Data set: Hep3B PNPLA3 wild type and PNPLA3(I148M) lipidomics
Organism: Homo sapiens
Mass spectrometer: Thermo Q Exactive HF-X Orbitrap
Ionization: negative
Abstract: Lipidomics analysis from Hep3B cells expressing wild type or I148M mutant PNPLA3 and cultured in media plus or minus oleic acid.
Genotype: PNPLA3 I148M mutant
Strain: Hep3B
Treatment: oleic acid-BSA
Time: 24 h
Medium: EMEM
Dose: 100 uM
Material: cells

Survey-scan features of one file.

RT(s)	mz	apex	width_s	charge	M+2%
858	803.6287	4.4e6	16	1	13
858	900.5948	1.8e6	29	-	-
859	820.5864	3.7e6	8	1	-
860	800.6266	4.8e5	8	1	14
861	806.5919	8.8e6	14	1	14
861	718.5393	2.3e6	8	1	13
863	858.6230	2.7e7	15	1	16
863	855.6597	9.9e6	12	1	15
863	838.5580	1.5e6	8	1	15
863	926.6102	1.3e6	18	1	15
863	923.6469	5.3e5	19	1	20
864	770.5706	3.5e7	8	1	13
864	888.6238	1.4e6	8	1	19
866	832.6077	3.6e7	27	1	14
866	1558.1777	6.1e5	11	1	58
867	744.5553	7.6e7	9	1	12
867	852.6575	9.0e5	8	1	16
867	816.5763	8.9e5	25	1	-
867	874.5129	5.6e5	8	1	-
868	1490.1149	7.8e5	5	1	35
868	1532.1623	7.0e5	10	1	50
869	812.5425	3.0e6	8	1	-
869	880.5303	4.6e5	8	1	-
870	609.5575	1.2e6	19	1	-
870	842.5915	1.1e6	22	1	24
870	835.6170	1.1e6	27	-	-
870	901.5979	9.2e5	29	-	-
871	820.5865	6.4e6	7	1	15
871	1381.8561	1.6e6	7	1	39
871	798.6044	6.6e5	44	-	-
872	782.5710	8.7e5	7	1	16
874	1194.7727	1.8e6	7	1	28
876	846.6006	6.3e5	7	1	20
880	677.5450	7.2e5	18	1	11
881	826.6412	6.3e5	8	1	17
882	829.6446	4.0e6	16	1	-
882	794.5709	3.9e6	8	1	-
884	1355.8408	1.0e6	7	1	35
888	1032.7206	4.7e5	10	1	24
895	793.6291	6.8e5	33	1	-
896	1178.7781	8.9e6	7	1	27
896	813.5977	1.7e6	33	1	13
896	1246.7647	1.0e6	7	1	28
896	797.6022	8.7e5	34	-	-
896	1132.7701	4.2e5	7	1	27
901	770.5710	2.7e6	8	1	14
904	843.6599	2.5e6	17	1	15
904	802.5764	1.1e6	8	1	-
908	1279.8246	6.6e5	6	1	31
909	1220.7491	5.7e5	7	1	25
910	1152.7621	4.5e6	6	1	27
910	639.5205	4.1e6	5	1	11
911	481.4624	6.2e5	11	1	9
911	495.4782	4.2e5	11	1	8
911	725.6416	8.0e5	11	1	13
911	1027.8659	5.2e5	11	1	28
912	248.9601	1.8e7	12	1	1
912	665.5364	1.3e7	5	1	11
912	745.6103	2.9e6	11	1	13
912	729.6153	1.5e6	11	1	14
912	242.9432	8.6e5	11	1	-
912	316.9476	6.9e5	9	1	-
912	293.1758	6.4e5	13	1	-
912	1286.0728	6.1e5	5	1	46
912	310.9308	6.0e5	9	1	-
912	378.9182	5.9e5	8	1	-
912	453.4312	4.5e5	12	1	-
913	709.5437	8.3e5	6	1	11
913	384.9352	7.3e5	12	-	-
913	467.4466	6.3e5	11	1	-
914	689.5363	6.0e5	5	1	14
915	1016.7256	8.7e5	7	1	22
916	796.5865	7.1e5	8	-	-
916	758.5707	6.2e5	11	1	13
919	822.6024	8.3e5	8	1	15
919	728.5605	6.4e5	9	1	14
920	870.6685	7.7e5	6	1	14
925	817.6453	1.0e6	20	1	16
927	778.5763	1.7e6	7	1	14
928	1178.7782	1.1e6	7	1	53
928	990.7103	6.8e5	6	1	22
930	732.5766	3.5e6	7	1	13
930	664.5890	3.0e6	7	1	11
930	1263.8301	7.5e5	7	1	34
931	890.6398	1.4e6	7	1	29
931	226.9781	6.2e5	23	-	-
934	706.5607	2.2e6	7	1	11
934	638.5731	2.2e6	7	1	10
937	843.6602	1.7e6	15	1	21
938	872.6164	4.8e5	6	1	-
939	707.5948	8.5e5	6	1	11
939	1052.6924	6.7e5	6	1	28
939	1016.7253	6.5e5	6	1	24
940	758.5917	1.7e7	6	1	12
940	680.5756	9.9e5	6	1	36
941	690.6042	2.6e7	6	1	12
941	644.5982	1.3e6	6	1	11
941	854.6728	6.7e6	6	1	16
941	808.6667	4.3e5	6	1	17
942	922.6604	1.1e6	6	1	19
942	746.6135	1.0e6	25	-	-
942	725.6413	9.0e5	15	1	-
943	638.5728	3.4e6	5	1	10
943	813.5977	2.4e6	31	-	-
943	706.5604	2.3e6	5	1	12
943	713.6202	1.1e6	10	1	18
943	781.6078	7.6e5	12	1	11
944	857.6755	4.1e7	14	1	17
944	925.6627	3.3e6	15	1	18
944	797.6553	1.5e6	14	1	16
944	794.6323	5.6e5	29	1	-
945	993.6501	7.9e5	15	1	-
945	1670.3521	4.3e5	11	1	66
946	797.6030	1.1e6	45	-	-
947	814.6009	1.2e6	33	1	-
947	793.6289	1.1e6	32	-	-
950	798.6024	6.7e6	8	1	13
950	772.5863	4.7e6	8	1	12
951	1166.7779	1.4e6	7	1	28
951	846.6008	4.8e5	6	1	-
951	618.5824	4.6e5	6	1	-
952	664.5887	8.4e6	6	1	12
952	732.5762	5.1e6	6	1	12
954	828.6575	3.0e6	6	1	16
954	896.6440	5.4e5	6	1	17
958	848.6170	2.2e6	7	1	17
959	860.6388	1.4e6	27	1	16
959	886.6545	1.3e6	17	1	16
961	831.6603	1.1e7	17	1	16
961	771.6367	4.9e5	15	1	-
962	899.6472	1.0e6	18	1	17
966	705.5764	5.3e5	11	1	15
968	678.6043	4.5e6	6	1	13
968	746.5902	4.3e6	6	1	13
968	1383.8720	1.7e6	7	1	39
968	637.5889	5.5e5	11	1	-
969	854.6729	1.1e6	6	1	25
970	822.6023	3.2e6	7	1	19
970	1196.7886	9.5e5	6	1	30
973	1206.8097	4.5e5	6	1	30
975	772.5854	7.9e5	7	1	-
979	859.6871	2.4e6	15	1	11
979	652.5889	9.2e5	10	1	12
980	720.5764	9.2e5	9	1	13
987	1180.7937	5.7e6	6	1	27
987	1248.7803	8.1e5	6	1	29
990	692.6200	8.6e5	5	1	13
991	842.6729	1.1e6	6	1	16
992	678.6043	2.5e6	5	1	13
992	746.5885	9.6e5	5	1	16
992	871.6915	4.4e5	20	-	-
998	756.5912	5.3e5	6	1	-
1002	692.6199	4.6e7	5	1	12
1002	760.6074	2.4e7	6	1	12
1002	682.5913	2.8e6	6	1	36
1002	646.6139	2.4e6	5	1	10
1002	676.6249	1.9e6	5	1	11
1002	709.6103	1.7e6	6	1	11
1002	1018.7412	1.1e6	6	1	20
1002	744.6126	7.4e5	5	-	-
1002	746.6137	6.1e5	76	1	-
1003	806.6012	8.1e5	9	1	16
1005	1011.8710	6.4e5	6	1	22
1006	845.6756	3.6e6	17	1	15
1006	1079.8580	4.5e5	6	1	27
1006	872.6847	5.7e5	6	1	15
1011	650.6095	1.0e6	6	1	10
1011	718.5971	7.6e5	6	1	9
1012	666.6045	9.5e6	6	1	11
1012	734.5921	7.1e6	7	1	12
1012	656.5757	1.1e6	6	1	30
1012	620.5981	5.4e5	6	1	9
1013	683.5945	6.6e5	7	1	-
1013	718.6360	5.0e5	7	1	13
1017	826.6336	2.5e6	7	1	15
1024	856.6886	5.4e6	6	1	-
1024	924.6760	1.1e6	5	1	17
1026	692.6201	1.3e7	5	1	13
1026	760.6076	9.6e6	6	1	14
1026	646.6141	5.9e5	6	1	15
1027	682.5913	1.2e6	6	1	37
1027	885.7070	8.1e5	18	1	21
1027	709.6107	8.1e5	6	1	14
1027	806.5974	4.3e5	6	1	25
1028	800.6177	1.6e6	7	1	15
1031	1009.7479	5.0e5	7	1	24
1033	706.6357	5.3e5	6	1	13
1033	774.6234	4.7e5	6	1	16
1037	850.6331	1.6e6	6	1	19
1038	914.6861	5.2e5	17	1	-
1040	1011.8710	1.2e6	6	1	26
1040	1079.8581	8.3e5	6	1	28
1040	995.6659	4.4e5	16	-	-
1041	859.6912	1.2e7	15	1	16
1041	927.6786	1.3e6	16	1	19
1041	800.6177	8.2e5	7	1	-
1042	799.6678	4.6e5	15	1	17
1044	680.6199	4.4e6	7	1	11
1044	748.6074	3.3e6	7	1	12
1054	678.6408	7.0e5	5	1	12
